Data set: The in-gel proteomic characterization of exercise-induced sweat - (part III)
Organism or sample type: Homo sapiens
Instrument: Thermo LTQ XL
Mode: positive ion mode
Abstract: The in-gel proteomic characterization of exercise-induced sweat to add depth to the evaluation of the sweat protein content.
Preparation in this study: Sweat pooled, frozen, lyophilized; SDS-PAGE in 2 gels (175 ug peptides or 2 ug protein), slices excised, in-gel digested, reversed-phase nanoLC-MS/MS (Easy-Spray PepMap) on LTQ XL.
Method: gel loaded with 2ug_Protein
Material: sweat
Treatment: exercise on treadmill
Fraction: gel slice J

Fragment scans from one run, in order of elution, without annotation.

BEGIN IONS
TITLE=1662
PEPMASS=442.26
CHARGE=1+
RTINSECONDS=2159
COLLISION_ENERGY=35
311.22 182
328.29 110
329.24 595
352.24 102
387.30 152
399.34 282
414.41 183
423.45 175
424.28 489
425.25 430
426.59 999
427.25 894
432.50 110
435.15 129
END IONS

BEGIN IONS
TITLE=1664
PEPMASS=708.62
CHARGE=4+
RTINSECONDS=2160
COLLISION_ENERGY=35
527.11 847
576.02 251
580.49 374
595.00 950
645.56 266
659.59 283
664.86 395
665.61 305
680.54 274
690.72 458
691.61 422
692.59 261
693.39 999
699.43 803
END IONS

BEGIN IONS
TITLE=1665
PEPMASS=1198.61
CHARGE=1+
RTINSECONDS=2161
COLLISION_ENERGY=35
470.35 108
488.41 52
612.33 62
613.30 70
630.26 51
711.43 231
712.24 75
729.46 153
824.48 142
826.72 75
842.43 268
941.55 101
1180.86 340
1181.73 999
END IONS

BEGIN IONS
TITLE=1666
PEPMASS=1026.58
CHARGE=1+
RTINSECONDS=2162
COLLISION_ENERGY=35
586.48 243
608.34 236
618.51 236
636.23 749
654.37 390
699.16 227
716.58 225
749.59 712
767.55 364
862.47 548
963.42 224
997.60 380
1007.69 452
1008.78 999
END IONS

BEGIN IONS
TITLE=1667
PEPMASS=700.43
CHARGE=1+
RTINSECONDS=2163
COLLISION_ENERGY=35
271.16 56
314.17 147
352.32 45
370.34 45
385.35 85
387.35 999
413.31 95
427.24 77
485.32 87
502.39 63
636.46 61
665.58 73
682.47 86
683.54 238
END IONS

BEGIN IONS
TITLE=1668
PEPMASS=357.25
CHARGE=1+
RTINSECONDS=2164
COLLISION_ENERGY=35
129.11 342
130.13 353
147.05 999
183.13 621
211.03 657
229.27 132
242.10 55
244.24 42
260.18 221
268.96 40
270.22 150
338.69 44
339.30 413
END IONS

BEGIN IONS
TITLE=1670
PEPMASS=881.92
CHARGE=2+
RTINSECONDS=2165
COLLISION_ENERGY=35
357.27 409
470.47 217
676.00 336
725.25 95
761.01 268
850.20 244
864.26 101
1038.68 998
1176.45 116
1275.47 328
1293.62 167
1350.70 999
1388.58 304
1406.74 461
END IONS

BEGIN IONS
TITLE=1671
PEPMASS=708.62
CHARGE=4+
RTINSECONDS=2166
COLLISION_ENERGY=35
478.48 254
577.63 377
595.47 338
645.60 403
663.47 307
665.66 312
673.37 285
690.42 999
691.41 701
692.49 440
693.69 422
699.02 562
700.10 328
783.73 292
END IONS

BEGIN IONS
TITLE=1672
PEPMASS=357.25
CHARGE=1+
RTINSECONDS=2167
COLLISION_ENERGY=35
129.08 337
130.06 380
147.09 999
183.11 652
211.06 710
229.16 140
242.10 65
244.26 42
260.21 241
270.20 148
339.21 461
END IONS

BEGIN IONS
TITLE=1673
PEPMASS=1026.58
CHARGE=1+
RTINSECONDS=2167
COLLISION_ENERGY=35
507.16 189
575.35 127
586.33 240
636.48 292
654.39 166
699.51 177
716.46 177
722.62 191
731.25 139
749.47 999
767.32 250
862.48 235
1007.49 166
1008.83 303
END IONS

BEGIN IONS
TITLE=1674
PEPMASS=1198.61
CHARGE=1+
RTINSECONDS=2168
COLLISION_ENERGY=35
470.32 92
612.34 55
613.31 69
640.43 50
711.23 99
712.01 175
729.46 161
753.36 58
824.42 147
826.61 63
842.39 232
941.71 93
1180.63 321
1181.74 999
END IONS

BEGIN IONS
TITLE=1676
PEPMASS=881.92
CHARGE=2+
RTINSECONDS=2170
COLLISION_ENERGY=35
357.33 546
470.39 302
676.10 383
761.23 256
850.35 380
1038.70 999
1039.68 310
1275.52 292
1293.60 175
1350.72 877
1351.80 360
1388.61 324
1406.64 461
1407.69 195
END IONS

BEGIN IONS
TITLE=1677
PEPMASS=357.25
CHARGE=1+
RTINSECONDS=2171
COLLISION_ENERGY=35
129.14 358
130.12 373
147.08 999
183.09 617
211.05 678
229.23 127
242.14 55
260.20 224
270.24 153
339.26 463
END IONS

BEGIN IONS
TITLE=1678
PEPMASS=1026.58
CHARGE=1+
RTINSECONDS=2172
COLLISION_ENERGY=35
507.28 317
552.38 265
586.27 378
618.15 408
636.36 443
654.44 413
699.46 337
704.39 268
748.85 273
749.47 999
862.48 524
997.74 417
1007.64 623
1008.63 976
END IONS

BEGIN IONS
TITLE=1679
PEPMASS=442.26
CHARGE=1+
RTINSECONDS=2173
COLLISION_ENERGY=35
242.16 106
311.29 168
327.64 71
329.23 361
387.39 116
397.32 77
399.25 180
414.33 90
423.69 151
424.46 269
425.40 303
426.78 999
427.59 94
432.49 100
END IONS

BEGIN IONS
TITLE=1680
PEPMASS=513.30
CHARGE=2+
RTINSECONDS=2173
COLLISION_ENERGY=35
311.22 54
367.26 117
385.29 53
424.34 43
450.19 45
478.31 229
485.41 78
495.25 999
496.24 221
END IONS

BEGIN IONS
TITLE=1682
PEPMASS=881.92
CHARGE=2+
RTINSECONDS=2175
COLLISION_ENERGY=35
357.42 437
470.40 267
675.94 273
760.97 294
850.11 555
863.57 199
864.46 97
1038.58 999
1176.38 140
1275.46 314
1293.60 141
1350.76 941
1388.50 383
1406.60 482
END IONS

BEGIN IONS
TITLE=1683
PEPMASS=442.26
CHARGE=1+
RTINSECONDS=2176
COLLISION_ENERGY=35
175.09 64
311.15 103
329.20 297
387.38 77
397.06 84
399.42 105
406.41 97
413.70 88
414.50 91
424.16 320
425.24 210
426.83 999
427.54 66
435.50 72
END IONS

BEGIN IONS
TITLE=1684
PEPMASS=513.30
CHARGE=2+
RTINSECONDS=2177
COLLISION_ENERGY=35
311.29 49
329.27 42
367.06 140
385.24 63
424.14 46
478.14 297
485.21 97
495.28 999
496.26 231
END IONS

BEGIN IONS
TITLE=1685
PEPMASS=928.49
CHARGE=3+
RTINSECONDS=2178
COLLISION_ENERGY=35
669.45 442
677.05 238
715.45 342
843.66 257
916.99 918
1049.09 353
1049.74 359
1090.79 305
1168.81 257
1179.53 999
1186.80 235
1212.56 294
1310.61 813
1451.88 256
END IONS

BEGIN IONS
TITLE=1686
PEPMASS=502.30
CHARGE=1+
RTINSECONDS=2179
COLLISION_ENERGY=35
175.11 185
187.14 43
215.05 55
271.32 100
288.26 43
387.30 999
483.29 74
484.42 227
485.40 333
END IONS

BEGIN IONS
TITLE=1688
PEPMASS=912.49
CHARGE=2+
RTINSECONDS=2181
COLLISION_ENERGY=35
560.20 87
647.46 74
699.43 108
724.26 88
760.42 86
780.84 98
836.54 81
1046.74 999
1047.70 442
1125.79 70
1159.75 88
1246.83 82
1333.86 222
1334.87 107
END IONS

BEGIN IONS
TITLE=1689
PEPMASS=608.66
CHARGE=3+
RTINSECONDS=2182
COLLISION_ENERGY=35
237.11 132
265.06 151
378.15 135
491.16 78
515.05 44
523.99 266
580.56 103
624.15 111
667.71 999
724.23 801
780.49 921
781.12 512
1046.64 51
END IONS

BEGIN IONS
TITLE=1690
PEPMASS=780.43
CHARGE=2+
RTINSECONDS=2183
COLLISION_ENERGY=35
383.21 73
486.33 68
523.98 65
651.67 50
658.75 49
667.53 159
668.21 76
699.51 77
761.49 65
762.53 207
836.44 61
1046.00 52
1046.66 999
1047.74 230
END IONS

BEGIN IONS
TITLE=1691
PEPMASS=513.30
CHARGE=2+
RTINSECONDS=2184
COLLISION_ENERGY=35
311.18 67
367.17 148
385.25 63
477.56 43
478.40 229
485.48 65
495.30 999
496.29 216
END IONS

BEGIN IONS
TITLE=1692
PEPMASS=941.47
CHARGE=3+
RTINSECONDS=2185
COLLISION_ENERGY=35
441.21 439
471.95 437
568.29 322
777.70 396
778.64 496
824.29 396
879.48 719
897.94 420
905.55 341
910.25 356
914.48 587
923.67 999
1026.19 346
1103.45 328
END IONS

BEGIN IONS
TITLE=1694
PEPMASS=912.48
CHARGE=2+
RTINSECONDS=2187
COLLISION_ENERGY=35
560.25 74
629.31 65
647.39 66
699.42 107
724.23 75
760.45 76
780.80 91
836.60 78
1046.69 999
1047.70 395
1159.78 94
1246.75 92
1333.84 182
1334.84 96
END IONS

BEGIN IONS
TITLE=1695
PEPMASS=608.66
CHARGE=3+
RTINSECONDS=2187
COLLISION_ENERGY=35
362.07 883
435.44 495
498.89 539
572.43 999
580.54 868
590.14 971
591.10 539
594.54 782
596.44 860
651.55 556
667.89 445
715.20 527
1028.67 490
1514.72 812
END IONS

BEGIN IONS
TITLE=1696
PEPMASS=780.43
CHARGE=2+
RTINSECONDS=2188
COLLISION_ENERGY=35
383.23 58
401.11 46
496.28 73
523.88 94
667.70 234
699.45 97
748.76 52
761.53 66
762.52 46
763.42 41
836.60 58
1046.63 999
1047.72 293
1333.75 61
END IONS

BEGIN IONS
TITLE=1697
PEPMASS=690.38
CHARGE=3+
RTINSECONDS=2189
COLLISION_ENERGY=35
490.39 437
585.16 490
641.68 607
650.47 790
672.50 743
673.51 999
676.89 572
677.65 860
681.95 368
717.68 589
726.68 318
841.51 544
906.02 632
962.48 639
END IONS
